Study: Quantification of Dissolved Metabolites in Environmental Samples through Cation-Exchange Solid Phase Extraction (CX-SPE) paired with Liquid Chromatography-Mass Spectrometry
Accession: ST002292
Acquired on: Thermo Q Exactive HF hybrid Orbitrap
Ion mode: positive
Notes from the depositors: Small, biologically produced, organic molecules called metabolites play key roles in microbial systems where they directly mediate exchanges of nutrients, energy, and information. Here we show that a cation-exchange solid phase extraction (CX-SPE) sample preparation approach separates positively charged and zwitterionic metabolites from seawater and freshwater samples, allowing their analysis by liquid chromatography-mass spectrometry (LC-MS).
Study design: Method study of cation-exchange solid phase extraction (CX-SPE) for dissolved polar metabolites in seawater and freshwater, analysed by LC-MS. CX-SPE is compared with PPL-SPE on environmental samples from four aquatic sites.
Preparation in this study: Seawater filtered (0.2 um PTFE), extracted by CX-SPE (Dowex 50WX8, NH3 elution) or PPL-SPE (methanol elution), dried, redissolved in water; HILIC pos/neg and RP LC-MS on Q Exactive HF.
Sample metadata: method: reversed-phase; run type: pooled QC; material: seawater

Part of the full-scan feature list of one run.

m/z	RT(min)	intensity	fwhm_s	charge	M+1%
150.085	2.05	6.9e5	4	-	-
98.513	2.10	1.7e6	231	-	-
344.228	2.10	1.7e6	4	1	15
122.060	2.10	1.4e6	3	1	7
349.184	2.11	7.8e5	5	1	16
298.097	2.13	6.2e6	3	1	11
136.062	2.13	6.6e5	4	1	5
131.974	2.14	1.2e6	204	1	3
227.175	2.22	4.2e6	4	1	12
137.164	2.24	5.2e5	4	1	8
116.107	2.37	4.9e5	4	1	6
184.133	2.49	1.3e6	4	1	10
125.060	2.56	4.8e5	5	1	8
388.254	2.81	8.9e5	5	1	19
184.133	2.86	9.3e5	4	-	-
208.191	2.95	7.7e6	5	1	10
163.133	2.96	3.0e7	5	1	9
185.115	2.96	8.1e6	4	1	8
180.159	2.96	4.1e6	5	1	9
107.071	2.96	3.4e6	5	1	4
158.003	3.07	2.0e6	24	-	-
135.097	3.35	1.9e6	4	1	9
300.069	3.43	1.1e6	4	1	17
300.069	3.56	2.1e7	3	1	17
322.051	3.56	7.9e5	3	1	16
158.003	3.57	1.9e6	35	-	-
417.550	3.59	4.7e5	11	-	-
432.281	3.64	8.3e5	5	1	20
217.107	3.73	1.6e6	4	1	10
262.165	3.73	5.5e5	4	1	12
139.075	3.80	1.8e6	5	1	8
121.065	3.81	4.6e5	5	1	7
300.069	3.87	2.2e6	3	1	18
98.985	3.89	1.5e6	4	-	-
155.047	3.89	5.3e5	4	-	-
183.078	3.89	4.3e6	4	1	6
146.060	3.91	6.2e5	4	1	10
158.003	4.03	1.8e6	13	-	-
144.138	4.10	1.0e6	4	1	8
476.307	4.15	8.7e5	4	1	20
383.153	4.24	1.3e6	2	1	14
144.982	4.34	1.6e6	4	1	4
148.076	4.35	5.4e5	4	1	10
391.285	4.37	8.0e5	1	1	23
172.076	4.48	3.1e6	4	1	12
520.334	4.51	7.6e5	3	1	24
152.107	4.58	6.1e5	7	1	9
158.003	4.62	1.8e6	33	-	-
328.100	4.73	5.2e5	3	1	21
166.086	4.74	2.5e6	3	1	9
199.988	4.75	5.6e5	260	1	5
158.003	4.76	1.7e6	10	-	-
166.080	4.78	8.2e5	3	1	9
160.076	4.81	1.3e6	4	1	9
198.128	4.82	2.3e6	3	1	14
328.100	4.83	9.5e5	3	1	19
182.108	4.90	9.3e5	4	1	4
181.102	4.91	5.7e6	3	1	11
151.055	4.91	1.2e6	3	2	15
134.090	4.91	1.2e6	3	1	8
135.097	4.91	8.2e5	4	1	12
171.568	4.91	7.6e5	4	2	13
133.084	4.91	6.1e5	3	-	-
182.154	4.92	2.2e6	7	1	12
180.096	4.92	4.7e5	4	-	-
171.149	4.93	2.6e7	5	1	10
228.069	4.94	8.5e5	9	1	12
111.021	5.00	5.0e5	7	-	-
158.003	5.04	1.7e6	74	-	-
160.076	5.05	8.6e5	4	1	10
135.081	5.06	7.9e5	4	1	8
111.021	5.16	4.8e5	10	-	-
209.201	5.18	1.5e6	20	-	-
328.100	5.27	1.9e6	3	1	19
199.988	5.28	5.2e5	3	-	-
150.085	5.32	1.2e6	3	1	8
111.021	5.32	4.7e5	6	-	-
149.060	5.33	1.2e6	3	1	9
233.079	5.33	8.1e5	3	1	12
328.100	5.34	1.9e6	3	1	20
151.092	5.39	9.0e5	3	1	10
199.988	5.40	5.2e5	15	-	-
280.133	5.40	2.1e6	3	1	21
111.021	5.44	4.9e5	2	-	-
146.060	5.44	7.7e5	3	1	8
111.021	5.64	5.0e5	4	-	-
199.988	5.71	5.1e5	17	-	-
111.021	5.71	5.0e5	3	-	-
161.060	5.87	6.6e5	3	1	11
111.021	5.89	4.7e5	6	-	-
200.147	5.90	6.1e5	95	-	-
111.021	5.93	4.6e5	6	-	-
453.344	6.01	4.7e6	3	1	24
498.402	6.01	5.0e5	3	1	32
475.326	6.01	6.2e5	3	1	28
158.003	6.20	1.4e6	93	-	-
111.021	6.27	4.8e5	3	-	-
111.021	6.33	4.7e5	8	-	-
95.050	6.33	9.1e5	22	-	-
173.060	6.37	4.1e6	3	1	11
